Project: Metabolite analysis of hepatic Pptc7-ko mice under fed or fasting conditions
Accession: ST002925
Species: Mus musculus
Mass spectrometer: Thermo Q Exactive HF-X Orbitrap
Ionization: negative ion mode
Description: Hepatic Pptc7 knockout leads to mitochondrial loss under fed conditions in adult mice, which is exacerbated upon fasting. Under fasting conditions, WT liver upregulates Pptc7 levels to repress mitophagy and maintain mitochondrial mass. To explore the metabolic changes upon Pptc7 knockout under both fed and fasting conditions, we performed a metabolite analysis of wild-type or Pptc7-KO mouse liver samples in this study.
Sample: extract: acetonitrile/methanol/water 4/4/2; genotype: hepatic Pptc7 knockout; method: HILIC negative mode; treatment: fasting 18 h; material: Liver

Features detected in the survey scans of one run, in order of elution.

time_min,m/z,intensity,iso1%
7.80,456.3328,1.1e6,27
7.80,871.6910,1.0e6,64
7.80,205.9624,7.3e5,-
7.80,329.0165,7.2e5,-
7.80,222.0108,7.0e5,-
7.80,271.1549,6.3e5,-
7.81,179.0552,1.7e6,-
7.81,251.2013,1.4e6,24
7.81,155.8732,1.0e6,-
7.81,111.0190,9.1e5,-
7.81,298.9895,5.9e5,-
7.81,313.0516,5.7e5,-
7.82,187.0411,2.5e6,-
7.82,87.0078,2.2e6,-
7.82,277.0238,1.2e6,-
7.82,114.9352,8.6e5,-
7.83,247.0133,3.2e6,8
7.83,172.0300,1.2e6,-
7.83,291.0570,1.1e6,25
7.83,307.0345,9.4e5,-
7.83,89.2734,7.7e5,-
7.83,187.0007,7.0e5,-
7.84,225.1855,3.0e6,14
7.84,478.2937,1.3e6,25
7.84,171.0142,1.3e6,-
7.84,481.3128,1.1e6,-
7.84,89.2296,9.0e5,-
7.84,146.9818,8.6e5,-
7.84,89.0770,3.6e6,-
7.84,430.3170,8.6e5,29
7.84,186.0764,5.6e5,-
7.85,223.1698,1.2e6,16
7.85,297.2432,7.8e5,29
7.85,602.3464,7.6e5,-
7.86,476.2780,1.6e6,19
7.86,508.3406,8.6e5,32
7.87,582.3777,3.5e6,36
7.87,761.5817,3.4e6,38
7.87,580.3623,1.6e6,31
7.87,305.0228,1.2e6,-
7.87,140.9859,7.8e5,-
7.87,687.5448,6.9e5,52
7.88,85.0033,1.6e6,-
7.89,578.3463,4.3e6,31
7.89,619.2887,2.3e6,31
7.89,220.0318,2.1e6,-
7.89,140.9076,1.8e6,-
7.89,128.0343,1.6e6,-
7.89,84.9501,1.1e6,-
7.89,504.3095,1.1e6,35
7.89,271.2277,5.5e5,-
7.90,114.0299,2.1e6,-
7.90,97.0033,1.6e6,-
7.90,239.0393,1.4e6,8
7.90,146.8494,8.2e5,-
7.90,141.1265,6.9e5,-
7.90,141.0468,6.3e5,-
7.91,199.1697,2.7e6,14
7.91,85.0033,2.0e6,-
7.91,119.9460,8.2e5,-
7.91,197.1540,7.8e5,-
7.91,158.9382,6.6e5,-
7.91,184.0095,6.5e5,-
7.92,480.3093,4.2e6,-
7.93,203.0225,1.5e6,6
7.93,283.0283,1.1e6,20
7.94,140.9842,6.0e5,-
7.95,299.0058,1.8e6,-
7.95,626.3465,5.9e5,39
7.96,313.9307,1.5e6,-
7.96,286.9117,1.3e6,-
7.96,141.1231,1.1e6,-
7.96,227.1284,1.0e6,17
7.96,170.9960,1.0e6,-
7.96,232.9242,9.4e5,-
7.96,602.3462,9.2e5,26
7.96,288.9087,5.5e5,-
7.97,235.9532,4.0e6,-
7.97,217.8776,1.6e6,-
7.97,144.8654,1.6e6,-
7.97,146.8624,1.0e6,-
7.97,187.8602,9.6e5,-
7.97,170.8324,9.1e5,-
7.97,130.9912,8.9e5,-
7.97,194.8526,8.0e5,-
7.97,225.9260,6.6e5,-
7.97,172.8296,5.2e5,-
7.98,259.8159,3.5e6,-
7.98,189.8609,3.2e6,-
7.98,243.8988,2.9e6,-
7.98,191.8575,2.6e6,-
7.98,123.9010,2.5e6,-
7.98,216.8799,1.8e6,-
7.98,245.8944,1.1e6,-
7.98,218.8758,1.0e6,-
7.98,193.8534,1.0e6,-
7.98,219.8447,9.2e5,-
7.98,256.8214,7.4e5,-
7.98,253.8264,7.2e5,-
7.98,258.8185,6.4e5,-
7.98,199.8043,4.8e6,6
7.98,153.8677,2.8e6,-
7.98,206.9741,1.5e6,-
7.98,213.9504,8.5e5,-
7.98,96.9688,7.6e5,-
7.98,171.1382,7.1e5,-
7.98,174.8387,7.1e5,-
7.98,230.9143,6.5e5,-
7.99,166.8348,1.3e6,-
7.99,415.1972,1.2e6,20
7.99,210.1491,1.0e6,-
7.99,174.0763,9.5e5,-
7.99,137.8909,8.7e5,-
7.99,258.0552,8.7e5,-
7.99,193.8148,5.6e5,-
7.99,211.9855,5.4e5,-
7.99,184.7636,5.3e5,-
7.99,85.9985,5.2e5,-
8.00,164.8354,4.6e6,-
8.00,119.9460,4.2e6,-
8.00,164.8385,2.7e6,-
8.00,215.0321,1.5e6,-
8.00,269.1393,1.4e6,-
8.00,132.8992,1.3e6,-
8.00,175.0240,1.2e6,-
8.00,158.8458,1.0e6,-
8.00,213.1126,9.0e5,-
8.00,179.9548,7.1e5,-
8.00,190.0713,6.4e5,-
8.00,261.0545,6.4e5,-
8.00,152.8828,6.2e5,-
8.01,128.8912,3.5e6,-
8.01,192.9579,2.1e6,-
8.01,619.2888,1.4e6,-
8.01,225.1128,5.3e5,-
8.02,554.3021,2.3e6,31
8.02,132.8854,1.5e6,11
8.02,504.3094,1.2e6,26
8.03,96.9211,1.8e6,-
8.03,170.9103,7.6e5,-
8.04,530.3017,3.2e6,25
8.04,108.9009,1.5e6,-
8.04,144.8687,1.3e6,-
8.04,110.8979,8.8e5,-
8.04,152.9357,8.0e5,-
8.04,130.8883,3.7e6,12
8.04,144.0656,1.6e6,-
8.04,146.8658,1.2e6,-
8.04,172.0971,6.5e5,-
8.04,154.9328,5.9e5,-
8.05,94.9895,1.8e6,-
8.05,96.9865,7.4e5,-
8.05,602.3020,6.9e5,-
8.05,158.0814,6.3e5,-
8.06,158.9086,2.8e6,-
8.06,117.0183,1.8e6,-
8.06,112.9214,1.5e6,-
8.06,116.0343,8.4e5,-
8.06,171.0767,7.4e5,-
8.06,114.9196,5.3e5,-
8.06,139.8960,5.3e5,-
8.07,286.9117,4.5e6,-
8.07,232.9242,3.1e6,-
8.07,288.9087,1.9e6,-
8.07,145.0609,1.5e6,7
8.07,168.9133,1.3e6,-
8.07,211.9304,1.3e6,-
8.07,578.3020,1.2e6,28
8.07,212.9276,9.3e5,-
8.07,297.2432,7.5e5,24
8.07,287.9112,6.6e5,-
8.07,528.3091,6.5e5,30
8.07,327.2327,6.5e5,19
8.07,160.9066,6.5e5,-
8.07,150.8857,6.1e5,-
8.07,194.9052,5.5e5,-
8.07,145.0497,5.4e5,-
8.08,136.8620,5.0e6,-
8.08,558.3337,2.9e6,30
8.08,599.3199,1.2e6,31
8.08,176.9802,1.1e6,-
8.08,556.3187,9.9e5,-
8.08,138.8592,8.2e5,-
8.08,602.3462,7.9e5,40
8.08,194.9550,7.1e5,-
8.08,151.0252,6.4e5,-
8.08,295.2276,5.9e5,-
8.08,233.0298,5.5e5,-
8.09,71.0127,4.5e6,3
8.09,135.8938,3.9e6,-
8.09,132.9534,2.7e6,-
8.09,145.0133,2.4e6,-
8.09,188.0921,2.4e6,-
8.09,159.0290,2.4e6,-
8.09,256.0590,2.1e6,-
8.09,191.0190,2.0e6,-
8.09,87.0077,1.7e6,-
8.09,121.9430,1.6e6,-
8.09,115.0391,1.5e6,-
8.09,258.0555,1.4e6,-
8.09,134.0462,1.3e6,-
8.09,83.0128,1.3e6,-
8.09,137.8909,1.3e6,-
8.09,201.8014,1.2e6,-
8.09,191.8575,1.2e6,-
8.09,85.0284,1.1e6,-
8.09,189.8610,1.1e6,-
8.09,261.0546,9.4e5,-
8.09,254.0798,8.3e5,-
8.09,137.9856,8.3e5,-
8.09,258.0746,7.8e5,-
8.09,168.8313,7.7e5,-
8.09,115.0026,7.7e5,-
8.09,443.1918,7.6e5,-
8.09,226.7736,6.9e5,-
8.09,335.1344,6.6e5,-
8.09,202.1079,6.5e5,-
8.09,227.2149,6.4e5,-
8.10,226.0119,4.2e6,-
8.10,84.9501,3.6e6,-
8.10,155.8648,2.3e6,-
8.10,135.9700,2.3e6,-
8.10,508.3405,1.7e6,34
8.10,228.0089,1.2e6,-
8.10,171.8307,1.2e6,-
8.10,172.8417,1.0e6,-
8.10,124.9870,1.0e6,-
8.10,174.8387,9.9e5,-
8.10,96.9688,8.0e5,-
8.10,170.8324,6.9e5,-
8.10,193.8148,6.5e5,-
8.10,94.0288,5.5e5,-
8.10,119.9750,5.4e5,-
8.11,580.3621,3.8e6,35
8.11,190.8586,3.8e6,-
8.11,192.8557,2.5e6,-
8.11,269.2120,1.3e6,18
8.11,271.2278,1.2e6,16
8.11,506.3254,1.2e6,34
8.11,283.0781,1.1e6,-
8.11,130.9912,1.0e6,-
8.11,116.9275,9.0e5,-
8.11,187.8602,7.2e5,-
8.11,217.8778,6.2e5,-
8.11,144.8654,6.1e5,-
8.11,126.9041,5.4e5,-
8.12,504.3095,3.1e6,29
8.12,568.3620,5.8e5,-
8.13,125.8992,1.1e6,-
8.13,267.1964,8.7e5,-
8.13,619.2887,1.9e6,27
8.13,636.3493,1.6e6,31
8.13,155.8732,1.3e6,-
8.13,557.3208,1.2e6,-
8.13,537.3309,9.7e5,20
8.13,157.8711,6.8e5,-
8.13,190.0350,6.3e5,-
8.13,162.9815,6.0e5,-
8.13,540.3306,5.7e5,-
8.14,201.1126,4.8e6,11
8.14,123.9011,2.3e6,-
8.14,253.0310,1.9e6,-
8.14,158.9382,1.4e6,-
8.14,599.3203,1.2e6,33
8.14,241.1805,1.1e6,22
8.14,141.1264,5.8e5,-
8.15,85.0033,1.3e6,-
8.15,130.0500,1.2e6,-
8.15,552.3308,1.1e6,30
8.15,114.9352,5.7e5,-
8.16,140.9074,1.6e6,-
8.16,141.1232,1.2e6,-
8.16,146.8493,9.0e5,-
8.16,243.1962,7.8e5,-
8.16,147.0791,6.7e5,-
8.16,239.1649,6.3e5,-
8.16,290.9448,6.0e5,-
8.20,246.0744,2.5e6,12
8.20,130.0500,1.4e6,-
8.20,124.0006,1.2e6,-
8.20,147.0441,1.1e6,10
8.20,98.9480,1.1e6,-
8.20,88.0393,8.9e5,-
8.23,197.9625,5.5e5,-
8.24,140.9860,8.0e5,-
8.24,213.1490,7.2e5,-
8.24,79.9563,7.1e5,-
8.24,114.9352,7.0e5,-
8.24,215.1647,6.3e5,-
8.25,140.9076,1.4e6,-
8.25,146.8497,8.8e5,-
8.25,146.9075,6.3e5,-
8.25,140.9843,5.9e5,-
8.26,80.9641,1.8e6,-
8.26,98.9480,9.4e5,-
8.26,110.9747,7.9e5,-
8.30,123.9011,1.7e6,-
8.32,199.0969,1.3e6,-
8.32,99.0077,1.1e6,-
8.32,119.9460,1.1e6,-
8.33,115.0754,6.5e5,-
8.34,130.1145,9.6e5,-
8.34,160.0607,5.7e5,-
8.36,140.9073,1.6e6,-
8.36,141.1230,1.1e6,-
8.36,146.8494,7.7e5,-
8.36,147.0789,5.6e5,-
8.37,226.0747,3.2e6,6
8.37,288.0763,2.8e6,9
8.37,272.0988,1.8e6,21
8.37,187.0968,1.5e6,11
8.37,188.0452,1.1e6,-
8.37,304.0522,1.0e6,-
8.37,286.9117,8.7e5,-
8.37,294.0933,8.7e5,13
8.37,378.1201,5.2e5,-
8.38,208.9340,2.7e6,-
8.38,283.1637,2.7e6,14
8.38,215.0643,1.9e6,6
8.38,131.0837,1.0e6,-
8.38,210.9310,9.7e5,-
8.38,130.9561,9.0e5,-
8.38,359.1498,8.9e5,15
8.38,140.9858,7.6e5,-
8.38,370.0791,6.4e5,22
8.38,343.1721,5.7e5,29
8.38,228.0639,5.5e5,-
8.41,99.0077,1.4e6,-
8.41,129.0184,1.2e6,-
8.42,116.0244,2.0e6,-
8.42,119.9459,1.4e6,-
8.43,91.0291,1.2e6,-
8.44,313.9307,1.9e6,-
8.44,141.0478,5.4e5,-
8.46,141.1263,5.3e5,-
8.47,114.9352,7.2e5,-
8.48,79.9563,5.5e5,-
8.49,188.0921,1.0e6,-
8.53,285.0854,1.1e6,18
8.53,116.0495,5.2e5,-
8.54,296.6166,1.9e6,26
8.54,99.0077,1.2e6,-
8.55,282.0841,1.9e6,-
8.56,84.9501,1.1e6,-
8.56,131.0340,5.6e5,-
8.57,130.0586,6.6e5,-
8.57,283.1637,6.3e5,-
8.58,130.1129,7.6e5,-
8.58,294.0934,5.8e5,-
8.59,288.0763,2.3e6,12
8.59,253.0310,1.7e6,-
8.59,129.9898,1.5e6,-
8.59,130.1814,1.2e6,9
8.59,272.0988,1.0e6,18
8.59,226.0747,1.0e6,-
8.59,184.0094,8.9e5,-
8.59,370.0792,6.7e5,-
8.60,129.0184,1.0e6,-
8.60,226.0119,9.6e5,-
8.60,409.2355,5.4e5,-
8.61,140.9071,1.9e6,-
8.61,141.1232,1.4e6,-
8.61,147.0791,8.1e5,-
8.62,146.8491,1.1e6,-
8.62,188.0921,7.8e5,-
8.62,141.0477,6.6e5,-
8.64,621.3338,7.3e5,28
8.65,234.9754,1.3e6,-
8.65,148.9692,1.2e6,-
8.67,235.9732,3.3e6,6
8.67,134.0462,8.8e5,-
8.67,595.3188,8.2e5,34
8.67,317.9763,6.0e5,-
8.67,169.9280,5.8e5,-
8.71,127.0003,3.0e6,5
8.71,99.0077,9.4e5,-
8.73,131.0900,9.0e5,-
8.74,140.9854,9.8e5,-
8.75,143.9904,3.0e6,-
8.75,147.9620,7.4e5,-
8.78,116.0244,2.0e6,-
8.79,134.0462,8.6e5,-
8.80,85.0033,1.2e6,-
8.80,116.9714,8.6e5,-
8.86,119.9459,1.3e6,-
8.86,99.0077,1.1e6,-
8.86,230.0463,1.4e6,9
8.86,134.0462,8.2e5,-
8.87,124.0063,1.3e6,-
8.87,79.9563,9.3e5,-
8.89,140.9070,1.0e6,-
8.89,129.0184,9.8e5,-
8.89,146.8491,5.8e5,-
8.90,160.0606,3.1e6,8
8.90,141.1233,1.1e6,-
8.90,217.0477,7.5e5,-
8.90,147.0792,6.4e5,-
8.91,181.0710,2.9e6,9
8.91,244.0670,1.0e6,6
8.92,134.0462,9.2e5,-
